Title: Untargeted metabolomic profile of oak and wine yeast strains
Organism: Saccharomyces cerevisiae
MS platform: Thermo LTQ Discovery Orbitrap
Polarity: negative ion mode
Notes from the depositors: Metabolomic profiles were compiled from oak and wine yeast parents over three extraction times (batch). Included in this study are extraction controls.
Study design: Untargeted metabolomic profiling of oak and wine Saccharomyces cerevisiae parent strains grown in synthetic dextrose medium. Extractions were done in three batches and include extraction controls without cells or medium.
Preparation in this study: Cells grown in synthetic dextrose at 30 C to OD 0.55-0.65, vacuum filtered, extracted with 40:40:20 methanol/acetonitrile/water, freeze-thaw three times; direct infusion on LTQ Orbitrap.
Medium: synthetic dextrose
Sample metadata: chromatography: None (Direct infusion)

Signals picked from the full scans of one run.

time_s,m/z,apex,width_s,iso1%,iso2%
2,654.805,4.6e4,3,-,-
3,72.843,5.0e4,3,-,-
3,72.846,8.4e4,4,-,-
3,163.904,7.3e4,2,-,-
4,195.705,7.2e4,3,-,-
4,72.828,6.2e4,2,-,-
4,655.169,3.1e5,3,-,-
4,654.971,7.9e4,6,-,-
4,654.901,7.8e4,4,-,-
5,326.587,2.0e5,3,-,-
5,163.912,1.0e5,3,-,-
5,655.796,9.3e4,3,-,-
5,163.874,8.8e4,6,-,-
5,72.818,6.1e4,9,-,-
5,96.960,9.0e6,3,-,-
5,655.365,5.3e5,1,-,-
5,216.919,6.2e4,2,-,-
5,338.989,5.7e4,3,-,-
6,655.213,3.0e5,6,-,-
6,314.864,2.2e5,3,-,-
6,655.584,1.8e5,6,-,-
6,299.259,8.7e4,8,-,-
6,677.497,6.8e4,4,-,-
6,72.825,6.5e4,4,-,-
6,194.946,4.6e4,2,-,-
6,316.861,4.5e4,2,-,-
6,655.684,4.2e5,3,-,-
6,102.056,9.3e4,12,-,-
6,178.963,4.4e4,11,-,-
7,655.869,4.1e5,2,-,-
7,655.824,3.8e5,4,-,-
7,163.994,9.1e4,2,-,-
7,656.137,6.4e4,8,-,-
7,164.010,5.4e4,2,-,-
7,164.014,5.3e4,3,-,-
7,163.986,5.2e4,4,-,-
7,314.878,4.1e4,5,-,-
7,655.932,2.5e5,3,-,-
7,171.139,1.0e5,9,-,-
7,656.069,9.6e4,3,-,-
7,97.960,8.6e4,9,-,-
7,265.148,6.1e4,4,-,-
7,72.890,4.2e4,3,-,-
7,196.513,3.0e4,7,-,-
8,96.960,1.2e7,6,-,-
8,227.202,1.2e6,9,14,-
8,98.956,5.3e5,9,-,-
8,216.909,5.0e5,9,-,-
8,655.603,4.6e5,6,-,-
8,330.851,3.1e5,6,-,-
8,352.833,1.5e5,9,-,-
8,199.170,6.9e4,11,-,-
8,332.847,5.9e4,6,-,-
8,428.818,5.0e4,5,-,-
8,81.953,4.7e4,3,-,-
8,311.168,4.5e4,7,-,-
8,292.894,4.1e4,5,-,-
8,218.905,4.1e4,6,-,-
8,655.353,4.7e5,2,-,-
8,78.959,1.2e5,13,-,-
8,163.845,1.0e5,9,-,-
8,163.819,9.1e4,3,-,-
8,163.815,5.8e4,2,-,-
8,163.848,5.8e4,4,-,-
8,72.840,4.9e4,6,-,-
8,195.694,4.6e4,7,-,-
8,163.811,4.5e4,3,-,-
9,281.249,2.8e5,9,20,-
9,655.509,2.6e5,4,-,-
9,655.148,2.6e5,3,-,-
9,466.773,1.2e5,5,-,-
9,163.837,9.3e4,3,-,-
9,654.944,8.9e4,1,-,-
9,72.816,6.2e4,3,-,-
9,72.802,4.6e4,2,-,-
9,163.806,4.6e4,3,-,-
9,163.788,4.3e4,2,-,-
9,72.795,3.1e4,2,-,-
9,79.958,1.2e6,8,-,-
9,655.535,2.5e5,5,-,-
9,253.217,2.2e5,8,17,-
9,163.894,8.3e4,6,-,-
9,72.838,6.7e4,9,-,-
9,163.907,5.4e4,3,-,-
9,130.088,4.6e4,8,-,-
9,506.726,3.8e4,6,-,-
10,89.025,5.6e5,6,-,-
10,655.281,2.4e5,4,-,-
10,655.317,1.9e5,2,-,-
10,271.228,1.1e5,7,-,-
10,234.883,9.8e4,8,-,-
10,98.965,9.3e4,9,-,-
10,163.828,7.7e4,3,-,-
10,72.808,5.5e4,3,-,-
10,163.833,5.1e4,2,-,-
10,116.072,4.3e4,6,-,-
10,326.537,2.6e4,3,-,-
10,232.883,2.5e6,9,-,-
10,194.928,2.5e6,7,-,-
10,368.807,5.0e5,8,-,-
